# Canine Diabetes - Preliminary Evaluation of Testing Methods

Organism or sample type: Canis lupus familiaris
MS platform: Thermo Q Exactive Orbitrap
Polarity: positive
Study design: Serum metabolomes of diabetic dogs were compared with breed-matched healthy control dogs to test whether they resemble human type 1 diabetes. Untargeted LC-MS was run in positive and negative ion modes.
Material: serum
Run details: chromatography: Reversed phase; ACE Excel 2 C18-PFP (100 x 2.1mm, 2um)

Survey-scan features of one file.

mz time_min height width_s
149.082 0.06 9.4e5 1
153.089 0.06 3.6e5 1
143.067 0.06 2.6e5 1
129.040 0.06 1.1e6 1
127.072 0.06 1.1e6 1
126.077 0.06 4.0e5 1
171.062 0.06 3.9e5 1
154.083 0.06 3.8e5 1
127.061 0.06 3.7e5 1
153.051 0.06 3.2e5 1
152.067 0.06 3.2e5 1
156.051 0.06 3.0e5 1
140.057 0.06 2.9e5 1
137.057 0.06 2.0e5 2
132.102 0.06 1.8e5 1
168.099 0.06 1.8e5 1
247.166 0.06 9.8e5 1
146.980 0.06 8.5e5 1
197.000 0.06 5.9e5 1
126.128 0.06 5.6e5 1
103.086 0.06 4.5e5 1
121.051 0.06 4.2e5 1
86.096 0.06 4.1e5 1
97.076 0.06 3.5e5 2
165.113 0.06 3.2e5 1
802.535 0.06 3.2e5 1
87.055 0.06 3.2e5 1
90.977 0.06 3.0e5 5
122.071 0.06 2.6e5 1
125.082 0.06 2.4e5 1
125.071 0.06 2.1e5 1
731.604 0.06 2.1e5 1
155.974 0.06 2.0e5 1
756.552 0.06 1.0e6 1
282.909 0.06 9.5e5 1
406.747 0.06 9.4e5 1
369.350 0.06 7.8e5 1
784.582 0.06 7.0e5 1
405.739 0.06 6.8e5 1
105.042 0.06 6.8e5 1
